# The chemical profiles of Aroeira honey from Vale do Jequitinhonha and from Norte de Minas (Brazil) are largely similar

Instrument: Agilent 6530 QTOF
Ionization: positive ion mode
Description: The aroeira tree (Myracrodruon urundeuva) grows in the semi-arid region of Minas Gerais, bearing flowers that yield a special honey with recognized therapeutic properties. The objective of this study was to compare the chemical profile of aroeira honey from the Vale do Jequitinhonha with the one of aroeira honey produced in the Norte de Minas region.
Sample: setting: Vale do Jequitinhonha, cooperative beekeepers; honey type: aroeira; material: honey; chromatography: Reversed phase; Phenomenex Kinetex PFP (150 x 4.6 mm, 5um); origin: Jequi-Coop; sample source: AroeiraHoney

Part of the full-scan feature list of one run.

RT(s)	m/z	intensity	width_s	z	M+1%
71	165.901	2.0e3	3	-	-
71	149.906	1.1e3	4	-	-
71	195.910	1.1e3	6	-	-
71	150.113	9.6e2	9	-	-
72	129.054	2.0e3	25	-	-
73	241.944	2.1e3	16	-	-
73	107.070	1.6e3	4	-	-
73	302.145	3.2e3	9	-	-
73	105.034	1.8e3	7	-	-
73	273.184	1.8e3	18	-	-
73	124.040	1.1e3	4	-	-
74	419.315	2.0e3	23	-	-
74	113.060	1.6e3	4	-	-
74	109.101	1.5e3	6	-	-
74	135.080	1.3e3	17	-	-
74	329.172	1.2e3	9	-	-
74	259.201	1.0e3	5	-	-
74	273.222	1.1e3	4	-	-
75	203.053	2.8e3	28	-	-
75	185.901	9.4e2	3	-	-
75	924.015	1.5e3	18	-	-
75	133.065	1.3e3	19	-	-
76	110.071	2.1e3	12	-	-
76	371.316	1.7e3	17	-	-
76	271.204	9.2e2	6	-	-
76	331.319	1.4e3	16	-	-
76	263.239	1.1e3	8	-	-
76	207.034	1.1e3	8	-	-
77	338.343	1.1e3	13	-	-
78	115.039	1.0e3	12	-	-
78	129.098	9.3e2	6	-	-
78	111.044	2.1e3	19	-	-
78	193.931	1.4e3	7	-	-
79	149.059	1.9e3	4	-	-
79	273.218	1.0e3	3	-	-
80	167.034	2.4e3	33	-	-
80	392.289	2.1e3	14	-	-
80	271.208	9.5e2	5	-	-
81	250.087	2.2e3	17	-	-
81	114.065	1.0e3	11	-	-
82	127.073	9.7e2	42	-	-
82	127.039	2.2e3	14	-	-
82	234.148	1.2e3	13	-	-
82	198.933	1.1e3	4	-	-
83	116.933	1.0e3	9	-	-
83	140.956	3.0e3	52	-	-
84	125.928	1.2e3	6	-	-
84	122.097	2.1e3	4	-	-
84	109.944	1.8e3	3	-	-
84	309.122	1.1e3	3	-	-
84	124.039	1.1e3	19	-	-
85	207.032	1.0e3	15	-	-
86	329.175	9.6e2	5	-	-
86	124.962	1.1e3	4	-	-
86	124.897	9.5e2	8	-	-
87	166.958	1.7e3	5	-	-
87	150.111	9.3e2	17	-	-
87	198.931	9.9e2	9	-	-
88	241.943	1.8e3	6	-	-
88	122.054	1.7e3	24	-	-
88	297.241	1.3e3	19	-	-
88	371.317	1.8e3	24	-	-
89	165.901	1.1e3	5	-	-
89	193.930	1.3e3	47	-	-
90	152.979	1.5e3	8	-	-
91	244.941	1.6e3	32	-	-
92	218.930	9.7e2	16	-	-
92	109.944	2.3e3	3	-	-
92	125.928	1.7e3	4	-	-
93	122.967	2.2e3	13	-	-
93	113.059	1.4e3	4	-	-
93	137.132	1.2e3	5	-	-
93	275.237	1.0e3	9	-	-
93	223.097	9.4e2	6	-	-
93	297.239	2.0e3	5	-	-
93	234.149	1.8e3	20	-	-
93	255.268	1.2e3	5	-	-
93	221.117	1.2e3	6	-	-
94	279.159	3.0e3	8	-	-
94	273.184	2.2e3	10	-	-
94	441.801	1.2e3	39	2	32
94	105.033	1.1e3	2	-	-
94	135.081	1.2e3	12	-	-
95	315.232	1.0e3	7	-	-
95	257.250	1.4e3	5	-	-
95	156.926	9.4e2	10	-	-
96	315.155	1.3e3	5	-	-
96	198.928	9.9e2	4	-	-
97	104.009	2.2e3	25	-	-
97	285.220	1.1e3	9	-	-
97	271.206	9.3e2	9	-	-
97	313.178	9.6e2	19	-	-
98	338.344	1.0e3	14	-	-
98	144.102	9.6e2	9	-	-
99	150.113	1.1e3	9	-	-
99	137.964	1.4e3	20	-	-
100	141.002	1.6e3	25	-	-
100	154.975	9.5e2	12	-	-
100	122.968	2.1e3	14	-	-
101	109.943	2.2e3	3	-	-
